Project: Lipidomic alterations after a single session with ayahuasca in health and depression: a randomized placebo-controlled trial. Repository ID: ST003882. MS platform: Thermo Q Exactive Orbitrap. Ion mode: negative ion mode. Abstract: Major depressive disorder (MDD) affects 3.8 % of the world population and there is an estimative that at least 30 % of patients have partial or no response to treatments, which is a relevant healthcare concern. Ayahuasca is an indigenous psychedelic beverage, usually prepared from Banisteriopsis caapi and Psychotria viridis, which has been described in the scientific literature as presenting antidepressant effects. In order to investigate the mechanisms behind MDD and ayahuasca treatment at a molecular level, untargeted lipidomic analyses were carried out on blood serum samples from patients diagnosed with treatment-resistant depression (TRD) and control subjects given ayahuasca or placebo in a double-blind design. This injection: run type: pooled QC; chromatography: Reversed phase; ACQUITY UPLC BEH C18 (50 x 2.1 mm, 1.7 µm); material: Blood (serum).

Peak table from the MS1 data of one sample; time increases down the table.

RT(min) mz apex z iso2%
8.74 621.2983 4.7e5 - -
8.74 855.5921 4.6e5 - -
8.74 228.0454 3.7e5 - -
8.74 304.9642 3.5e5 - -
8.74 242.1761 3.5e5 - -
8.74 515.2811 3.1e5 - -
8.74 839.5736 3.0e5 - -
8.74 437.0252 2.5e5 - -
8.74 327.1802 2.5e5 - -
8.74 466.5764 2.4e5 - -
8.74 411.3482 2.4e5 - -
8.74 853.5341 2.3e5 - -
8.74 345.1554 2.2e5 - -
8.74 116.5792 2.2e5 - -
8.74 487.2095 1.8e5 - -
8.74 287.0445 1.8e5 - -
8.74 817.5772 1.6e5 - -
8.74 475.2534 1.5e5 - -
8.74 117.0557 1.4e5 - -
8.76 548.3142 2.8e5 - -
8.76 551.3426 2.3e5 - -
8.76 116.2039 2.2e5 - -
8.76 201.0769 2.0e5 - -
8.76 363.0425 1.9e5 - -
8.76 731.6046 1.7e5 - -
8.76 291.0077 1.7e5 - -
8.76 354.0138 1.6e5 - -
8.76 173.1181 1.4e5 - -
8.77 391.3050 3.9e5 - -
8.77 215.1287 2.4e5 - -
8.77 766.2874 2.3e5 - -
8.77 116.9208 1.5e5 - -
8.78 141.0228 4.1e5 - -
8.78 605.2506 2.8e5 - -
8.78 327.2540 2.1e5 - -
8.78 216.9175 1.9e5 - -
8.78 227.1289 1.7e5 - -
8.79 793.5679 4.4e5 - -
8.79 640.2653 3.7e5 - -
8.79 525.3093 3.5e5 - -
8.79 132.8678 2.6e5 - -
8.79 914.5582 2.4e5 - -
8.79 541.3474 2.3e5 - -
8.79 199.1339 2.0e5 - -
8.79 125.0971 1.7e5 - -
8.79 173.0818 1.4e5 - -
8.80 480.3251 4.9e5 - -
8.80 517.2655 4.0e5 - -
8.80 616.2717 3.6e5 - -
8.80 463.3277 2.7e5 - -
8.80 545.2280 2.6e5 - -
8.80 271.2282 2.4e5 - -
8.80 375.1661 2.2e5 - -
8.80 211.1339 1.9e5 - -
8.80 445.2430 1.9e5 - -
8.80 294.1791 1.7e5 - -
8.80 843.5928 1.7e5 - -
8.82 694.2480 3.1e5 - -
8.82 202.0295 2.9e5 - -
8.82 319.0336 2.4e5 - -
8.82 629.3384 2.4e5 - -
8.82 375.2027 1.8e5 - -
8.82 664.3212 1.7e5 - -
8.82 558.3036 1.5e5 - -
8.83 691.5601 4.4e5 - -
8.83 588.3062 3.0e5 - -
8.83 479.3058 2.5e5 - -
8.83 431.2278 2.0e5 - -
8.83 633.4940 2.0e5 - -
8.83 473.2826 1.9e5 - -
8.83 243.1238 1.8e5 - -
8.83 256.9459 1.5e5 - -
8.84 647.5109 3.4e5 - -
8.84 446.2604 3.0e5 - -
8.84 691.3387 1.7e5 - -
8.84 336.9095 1.3e5 - -
8.85 852.6117 2.7e5 - -
8.85 187.0975 2.4e5 - -
8.85 394.9810 1.5e5 - -
8.85 126.9872 1.4e5 - -
8.85 434.8602 1.4e5 - -
8.86 216.9919 4.4e5 - -
8.86 357.1917 2.0e5 - -
8.88 285.2707 2.6e5 - -
8.88 234.1580 2.2e5 - -
8.88 248.0800 1.9e5 - -
8.88 318.9950 1.8e5 - -
8.88 470.3122 1.8e5 - -
8.88 243.1599 1.7e5 - -
8.88 227.1291 1.3e5 - -
8.89 853.5357 2.8e5 - -
8.89 548.2976 2.8e5 - -
8.89 597.2176 2.5e5 - -
8.89 215.0099 2.0e5 - -
8.89 625.2346 1.7e5 - -
8.89 301.1654 1.3e5 - -
8.90 200.1738 1.5e5 - -
8.91 325.3111 4.1e5 - -
8.91 140.9731 1.5e5 - -
8.91 149.0607 1.5e5 - -
8.91 197.3093 1.2e5 - -
8.92 279.0391 2.6e5 - -
8.92 183.0329 2.2e5 - -
8.92 227.1653 2.1e5 - -
8.92 112.9823 2.1e5 - -
8.92 300.0810 1.9e5 - -
8.92 127.9965 1.6e5 - -
8.94 168.0196 1.9e5 - -
8.95 465.0328 5.0e5 - -
8.95 465.2434 2.9e5 - -
8.95 529.2690 2.3e5 - -
8.95 393.1708 2.1e5 - -
8.95 283.1915 1.7e5 - -
8.95 241.1445 1.6e5 - -
8.96 217.0136 3.8e5 - -
8.96 519.3488 3.2e5 - -
8.96 522.2385 2.8e5 - -
8.96 327.1802 2.4e5 - -
8.96 466.5774 2.3e5 - -
8.96 449.0992 1.8e5 - -
8.96 695.2467 1.8e5 - -
8.96 658.3722 1.7e5 - -
8.96 561.3252 1.7e5 - -
8.96 287.0447 1.7e5 - -
8.96 255.9488 1.5e5 - -
8.96 389.1816 1.4e5 - -
8.97 565.2674 3.3e5 - -
8.97 548.3144 3.2e5 - -
8.97 364.9853 2.4e5 - -
8.97 401.2185 2.2e5 - -
8.97 257.1030 2.2e5 - -
8.97 437.0253 1.9e5 - -
8.97 408.2865 1.9e5 - -
8.97 356.9644 1.6e5 - -
8.97 566.3791 1.6e5 - -
8.97 387.2706 1.6e5 - -
8.97 359.2078 1.5e5 - -
8.97 155.1076 1.5e5 - -
8.98 137.0274 4.3e5 - -
8.98 887.5652 3.3e5 - -
8.98 412.8959 2.6e5 - -
8.98 387.3292 1.8e5 - -
8.98 186.1135 1.5e5 - -
9.00 602.3099 4.9e5 - -
9.00 417.3406 4.0e5 - -
9.00 621.2622 3.9e5 - -
9.00 445.2674 3.0e5 - -
9.00 621.2988 2.9e5 - -
9.00 466.2650 2.6e5 - -
9.00 389.2904 2.1e5 - -
9.00 425.3643 1.7e5 - -
9.00 202.9969 1.7e5 - -
9.01 454.2915 4.5e5 - -
9.01 217.0136 3.6e5 - -
9.01 141.0227 3.4e5 - -
9.01 508.4800 3.1e5 - -
9.01 681.3022 2.4e5 - -
9.01 239.1287 2.3e5 - -
9.01 466.0460 2.3e5 - -
9.01 301.0111 1.5e5 - -
9.01 336.9520 1.4e5 - -
9.02 641.2614 4.8e5 - -
9.02 761.5806 2.7e5 - -
9.02 853.5347 2.0e5 - -
9.02 215.1288 1.8e5 - -
9.02 180.0664 1.8e5 - -
9.03 217.1079 1.9e5 - -
9.03 407.2939 1.9e5 - -
9.03 229.1081 1.8e5 - -
9.03 255.1238 1.7e5 - -
9.03 485.2140 1.5e5 - -
9.04 484.2644 4.1e5 - -
9.04 585.2768 3.3e5 - -
9.04 387.0256 3.1e5 - -
9.04 577.5209 2.0e5 - -
9.04 201.0768 1.8e5 - -
9.04 200.9452 1.8e5 - -
9.04 279.0393 1.7e5 - -
9.04 448.9976 1.4e5 - -
9.06 826.5968 3.1e5 - -
9.06 346.1775 2.0e5 - -
9.06 176.9810 1.8e5 - -
9.07 676.2921 3.7e5 - -
9.07 330.8927 1.8e5 - -
9.07 283.1915 1.7e5 - -
9.08 465.2531 4.9e5 - -
9.08 693.3010 3.7e5 - -
9.08 549.2958 2.1e5 - -
9.08 517.2795 2.0e5 - -
9.08 356.9649 1.9e5 - -
9.08 476.9848 1.9e5 - -
9.08 243.1599 1.7e5 - -
9.08 913.5565 1.6e5 - -
9.08 411.3484 1.5e5 - -
9.08 571.3134 1.4e5 - -
9.08 234.9757 1.3e5 - -
9.09 603.3065 2.8e5 - -
9.09 203.0294 2.5e5 - -
9.09 146.0247 2.3e5 - -
9.09 197.3092 1.5e5 - -
9.11 597.2184 2.3e5 - -
9.11 123.9020 1.9e5 - -
9.11 168.0197 1.6e5 - -
9.11 259.1553 1.5e5 - -
9.12 582.3766 2.6e5 - -
9.12 315.1811 1.7e5 - -
9.12 234.1577 1.6e5 - -
9.13 465.0392 4.8e5 - -
9.13 257.1396 2.2e5 - -
9.13 157.0504 2.1e5 - -
9.13 301.1658 1.6e5 - -
9.13 503.2861 1.3e5 - -
9.14 465.5690 4.3e5 - -
9.14 581.5148 1.9e5 - -
9.14 301.0108 1.4e5 - -
9.14 209.0044 1.3e5 - -
9.15 327.2539 1.6e5 - -
9.16 586.3337 3.3e5 - -
9.16 285.2072 2.3e5 - -
9.16 445.2434 2.0e5 - -
9.16 187.0975 1.9e5 - -
9.16 532.2866 1.7e5 - -
9.16 345.1921 1.3e5 - -
9.16 194.9887 1.1e5 - -
9.18 579.5355 2.6e5 - -
9.18 800.5820 2.1e5 - -
9.18 731.4777 2.0e5 - -
9.18 635.5615 1.6e5 - -
9.18 224.0231 1.4e5 - -
9.19 341.2334 1.5e5 - -
9.19 282.2525 1.1e5 - -
9.20 686.5681 3.3e5 - -
9.20 391.3154 2.6e5 - -
9.20 548.2976 2.4e5 - -
9.20 271.1189 2.1e5 - -
9.20 778.5868 2.1e5 - -
9.20 375.2029 1.6e5 - -
9.20 393.1709 1.5e5 - -
9.20 252.9790 1.1e5 - -
9.21 637.3053 2.6e5 - -
9.21 318.9952 2.5e5 - -
9.21 224.9930 2.4e5 - -
9.21 199.1339 2.2e5 - -
9.21 314.9803 2.1e5 - -
9.21 336.9641 1.6e5 - -
9.21 241.1808 1.3e5 - -
9.21 532.9821 1.2e5 - -
9.22 365.0316 3.3e5 - -
9.22 216.9176 2.0e5 - -
9.22 211.1339 1.9e5 - -
9.22 140.9722 1.9e5 - -
9.22 301.0774 1.3e5 - -
9.22 294.1793 1.2e5 - -
9.24 202.9969 1.9e5 - -
9.24 369.3014 1.7e5 - -
9.24 217.1080 1.7e5 - -
9.24 157.0504 1.6e5 - -
9.24 549.2948 1.6e5 - -
9.24 271.2281 1.5e5 - -
9.24 200.1738 1.5e5 - -
9.25 217.0138 4.0e5 - -
9.25 202.0294 3.3e5 - -
9.25 681.3020 2.8e5 - -
9.25 113.0608 2.3e5 - -
9.25 471.2926 2.3e5 - -
9.25 345.1555 2.1e5 - -
9.25 159.9756 1.9e5 - -
9.25 803.2621 1.9e5 - -
9.25 763.5974 1.9e5 - -
9.25 741.3337 1.6e5 - -
9.26 216.9944 3.4e5 - -
9.26 698.3287 2.7e5 - -
9.26 863.5652 1.8e5 - -
9.26 197.9632 1.4e5 - -
9.26 336.9519 1.1e5 - -
9.27 787.5970 3.5e5 - -
9.27 299.1862 1.9e5 - -
9.27 209.0043 1.9e5 - -
9.27 203.0295 1.8e5 - -
9.27 690.3651 1.2e5 - -
9.28 300.0805 2.7e5 - -
9.28 509.3155 2.2e5 - -
9.28 715.2866 1.9e5 - -
9.28 403.1970 1.8e5 - -
9.28 243.1601 1.4e5 - -
9.28 116.4532 1.1e5 - -
9.30 866.5834 3.4e5 - -
9.30 457.9987 2.1e5 - -
9.30 389.1817 1.9e5 - -
9.30 328.9590 1.8e5 - -
9.30 267.2332 1.8e5 - -
9.30 946.5802 1.6e5 - -
9.30 593.3168 1.6e5 - -
9.30 659.5497 1.5e5 - -
9.30 642.2636 1.5e5 - -
9.30 535.3859 1.4e5 - -
9.30 434.8610 1.3e5 - -
9.30 197.3093 1.1e5 - -
9.31 642.5421 2.6e5 - -
9.31 234.1581 1.9e5 - -
9.31 221.0667 1.8e5 - -
9.31 201.0769 1.8e5 - -
9.31 403.2331 1.5e5 - -
9.31 333.1554 1.4e5 - -
9.31 155.1077 1.3e5 - -
9.31 390.9144 1.1e5 - -
9.32 639.5684 5.1e5 1 -
9.32 868.6070 2.6e5 - -
9.32 174.9924 2.3e5 - -
9.32 194.9281 1.8e5 - -
9.32 227.1654 1.5e5 - -
9.33 141.0110 3.0e5 - -
9.33 558.3017 2.1e5 - -
9.33 118.9182 1.8e5 - -
9.33 459.2618 1.4e5 - -
9.34 380.0327 4.0e5 - -
9.34 285.0262 2.1e5 - -
9.34 364.8889 1.7e5 - -
9.34 146.9690 1.6e5 - -
9.34 239.0921 1.2e5 - -
9.36 241.1446 2.0e5 - -
9.36 202.9969 1.9e5 - -
9.36 484.2648 1.9e5 - -
9.36 522.2385 1.8e5 - -
9.36 227.1289 1.7e5 - -
9.36 666.3177 1.7e5 - -
9.37 137.0274 4.1e5 - -
9.37 228.0451 2.5e5 - -
9.37 547.2960 2.4e5 - -
9.37 217.0877 2.2e5 - -
9.37 496.3394 2.1e5 - -
9.37 257.1032 1.9e5 - -
9.37 156.9440 1.9e5 - -
9.37 229.1080 1.6e5 - -
9.37 375.2030 1.4e5 - -
9.38 327.1805 2.5e5 - -
9.38 101.0608 1.7e5 - -
9.38 346.8784 1.3e5 - -
9.39 203.0295 2.0e5 - -
9.39 156.9984 1.8e5 - -
9.39 341.1961 1.6e5 - -
9.39 364.9854 1.6e5 - -
9.39 112.9824 1.3e5 - -
9.40 778.5874 2.3e5 - -
9.40 217.0900 2.0e5 - -
9.40 341.2332 1.4e5 - -
9.40 293.8913 1.4e5 - -
9.40 331.1762 1.3e5 - -
9.40 289.1295 1.3e5 - -
9.40 551.3433 1.1e5 - -
9.42 355.0106 4.1e5 - -
9.42 245.9969 1.9e5 - -
9.42 343.1762 1.8e5 - -
9.42 215.1288 1.8e5 - -
9.42 389.1819 1.7e5 - -
9.42 673.3479 1.5e5 - -
9.43 216.9191 2.1e5 - -
9.43 125.0971 1.6e5 - -
9.43 459.2605 1.4e5 - -
9.43 361.1869 1.4e5 - -
9.44 330.8928 2.2e5 - -
9.44 633.3264 1.8e5 - -
9.44 630.3431 1.8e5 - -
9.44 442.9797 1.8e5 - -
9.44 428.9153 1.7e5 - -
9.44 268.9016 1.3e5 - -
9.44 229.1442 1.3e5 - -
9.44 168.0302 1.3e5 - -
9.45 465.0321 1.7e5 - -
9.45 245.1031 1.5e5 - -
9.46 396.9831 2.2e5 - -
9.46 197.9630 1.6e5 - -
9.46 457.9986 1.6e5 - -
9.46 429.2124 1.5e5 - -
9.46 453.3945 1.2e5 - -
9.46 141.0920 1.2e5 - -
9.48 431.0299 1.6e5 - -
9.48 526.3311 1.4e5 - -
9.48 403.1969 1.4e5 - -
9.48 269.0133 1.2e5 - -
9.48 614.9847 1.1e5 - -
9.49 479.3744 2.1e5 - -
9.49 234.1580 2.1e5 - -
9.50 357.1919 2.1e5 - -
9.50 433.3168 2.0e5 - -
9.50 216.9888 1.8e5 - -
9.50 155.1077 1.4e5 - -
9.50 461.2398 1.3e5 - -
9.50 187.1339 1.2e5 - -
9.50 407.1870 1.0e5 - -
9.51 202.0293 3.9e5 - -
9.51 623.5623 1.9e5 - -
9.51 116.9209 1.5e5 - -
9.51 343.1761 1.5e5 - -
9.51 158.9888 1.4e5 - -
9.51 375.1658 1.4e5 - -
9.52 137.0274 4.7e5 - -
9.52 686.5690 4.2e5 - -
9.52 217.0138 3.8e5 - -
9.52 870.6225 3.6e5 - -
